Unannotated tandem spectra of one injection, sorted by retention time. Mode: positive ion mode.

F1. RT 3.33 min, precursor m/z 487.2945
263.0332:52 264.0368:7 319.0992:80 320.1025:16 321.1048:2 337.1151:3 375.1640:100 376.1682:25 377.1734:4 431.2303:10 432.2311:4

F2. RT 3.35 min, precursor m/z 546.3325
263.0339:8 319.0989:35 320.1044:5 375.1653:100 376.1672:24 377.1712:5 393.1756:3 431.2293:30 432.2317:8 487.2947:10 488.3027:5 509.2786:20 510.2774:2

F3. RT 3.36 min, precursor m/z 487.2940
263.0331:51 264.0358:5 319.0993:73 320.1022:20 375.1648:100 376.1669:20 377.1738:3 393.1749:2 431.2313:10 432.2308:5

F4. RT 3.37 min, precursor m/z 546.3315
263.0331:10 319.1000:36 320.1014:5 375.1643:100 376.1670:23 393.1768:3 431.2280:32 432.2324:9 487.2974:9 488.2973:3 494.0046:4 509.2752:7

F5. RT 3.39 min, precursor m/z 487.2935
263.0339:44 264.0367:5 281.0461:2 319.0996:86 320.1026:14 337.1088:3 375.1637:100 376.1685:27 377.1705:4 431.2290:10 432.2319:5

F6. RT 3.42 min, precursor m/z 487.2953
263.0331:47 264.0367:11 319.0997:100 320.1044:16 337.1023:3 375.1648:88 376.1686:27 377.1613:3 393.1718:4 431.2293:7 432.2319:5

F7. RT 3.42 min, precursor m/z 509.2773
164.8985:4 453.2111:11 509.2774:100

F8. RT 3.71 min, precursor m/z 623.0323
289.9320:6 331.9443:10 351.9523:8 393.9641:18 413.9717:13 415.9677:10 455.9841:17 457.9778:5 475.9906:20 477.9861:34 540.0042:82 541.0071:9 558.0148:27 623.0314:100

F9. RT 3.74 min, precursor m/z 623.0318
289.9319:7 331.9449:12 351.9511:8 393.9637:21 413.9716:14 415.9664:13 455.9827:16 457.9801:6 475.9900:20 477.9855:39 540.0042:88 541.0070:10 558.0157:30 623.0316:100

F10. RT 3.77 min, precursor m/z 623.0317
289.9309:6 331.9452:10 351.9518:7 393.9641:18 413.9712:12 415.9672:12 455.9831:16 457.9786:5 475.9911:19 477.9858:33 540.0044:84 541.0082:9 558.0162:27 623.0319:100

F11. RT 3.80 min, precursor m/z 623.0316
289.9316:6 331.9457:10 351.9515:8 393.9644:21 413.9708:13 415.9673:12 455.9834:20 457.9794:6 475.9910:19 477.9855:34 540.0042:89 541.0068:10 558.0143:28 623.0312:100

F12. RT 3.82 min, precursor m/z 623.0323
289.9320:7 331.9447:11 351.9511:9 393.9641:22 413.9703:13 415.9674:14 455.9823:19 457.9802:7 475.9901:21 477.9855:35 540.0043:94 541.0066:10 558.0161:31 623.0314:100

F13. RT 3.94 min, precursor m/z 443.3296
163.0530:5 443.3311:100

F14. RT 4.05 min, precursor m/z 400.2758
133.9441:6 167.0047:5 285.1610:6 311.2917:5 400.2760:100

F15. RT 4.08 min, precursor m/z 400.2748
133.9475:5 206.0981:8 303.1740:15 311.2807:7 400.2740:100

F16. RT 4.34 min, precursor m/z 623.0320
289.9304:6 331.9435:12 351.9509:8 393.9637:19 413.9718:14 415.9666:12 455.9821:17 457.9807:5 475.9902:21 477.9864:34 540.0045:92 541.0068:11 558.0148:31 623.0318:100

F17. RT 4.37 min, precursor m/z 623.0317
289.9324:5 331.9442:12 351.9512:8 393.9641:21 413.9706:12 415.9667:12 455.9843:19 457.9789:6 475.9908:22 477.9859:36 540.0045:93 541.0062:9 558.0149:29 623.0317:100

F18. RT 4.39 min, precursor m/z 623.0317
331.9441:11 351.9532:7 393.9650:20 413.9713:11 415.9677:13 455.9828:18 457.9785:5 475.9901:18 477.9849:34 478.9836:5 540.0045:91 541.0062:10 558.0158:29 623.0317:100

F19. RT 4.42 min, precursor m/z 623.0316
289.9312:7 331.9460:13 351.9529:9 393.9644:22 413.9704:14 415.9667:13 455.9830:20 457.9807:7 475.9907:23 477.9859:35 540.0044:93 541.0085:10 558.0156:31 623.0319:100

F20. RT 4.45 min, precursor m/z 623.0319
289.9322:6 331.9447:9 351.9523:5 393.9651:17 413.9709:12 415.9662:11 455.9833:16 457.9796:6 475.9905:17 477.9857:29 540.0040:78 541.0070:9 558.0155:26 623.0317:100

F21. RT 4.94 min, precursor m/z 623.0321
289.9314:6 331.9455:12 351.9513:8 393.9642:21 413.9712:13 415.9667:13 455.9832:19 457.9799:8 475.9903:22 477.9857:36 540.0042:96 541.0082:11 558.0152:29 623.0314:100

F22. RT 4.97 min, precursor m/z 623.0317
289.9326:6 331.9443:11 351.9532:8 393.9642:21 413.9705:12 415.9666:12 455.9832:20 457.9770:6 475.9901:20 477.9858:35 540.0040:91 541.0079:10 558.0156:29 623.0319:100

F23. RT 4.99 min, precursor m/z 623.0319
289.9323:6 331.9449:12 351.9518:7 393.9635:19 413.9735:13 415.9668:12 455.9823:16 457.9799:6 475.9889:18 477.9868:32 540.0044:87 541.0058:10 558.0146:31 623.0316:100

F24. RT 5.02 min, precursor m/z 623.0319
289.9322:5 331.9440:11 351.9517:8 393.9646:23 413.9716:12 415.9654:11 455.9839:18 457.9770:5 475.9907:21 477.9852:35 540.0037:94 541.0068:11 558.0156:31 623.0317:100

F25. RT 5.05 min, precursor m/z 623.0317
289.9315:7 331.9444:12 351.9521:8 393.9642:23 413.9718:14 415.9662:14 455.9827:19 457.9810:6 475.9907:21 477.9864:38 540.0043:93 541.0082:10 558.0154:31 623.0320:100

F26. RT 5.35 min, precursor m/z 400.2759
123.0153:8 206.0990:5 283.2504:8 398.2102:6 400.2749:100

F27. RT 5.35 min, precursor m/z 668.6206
283.2512:89 284.2591:17 309.2632:4 311.2843:100 312.2897:11 356.0573:5 622.0304:8 668.6204:33

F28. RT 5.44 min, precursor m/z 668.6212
283.2504:100 284.2546:19 285.2598:5 311.2836:98 312.2875:27 668.6166:33

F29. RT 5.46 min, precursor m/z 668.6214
283.2504:79 284.2547:16 311.2852:100 312.2862:20 622.0296:5 668.6189:26

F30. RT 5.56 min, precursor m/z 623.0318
289.9304:6 331.9445:10 351.9515:8 393.9642:22 413.9727:11 415.9671:12 455.9840:17 457.9801:6 475.9905:20 477.9857:35 540.0042:90 541.0084:9 558.0154:28 623.0319:100

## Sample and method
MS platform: impact HD
Sample: run type: pooled QC
Study: Moorena bouillonii extracts
MassIVE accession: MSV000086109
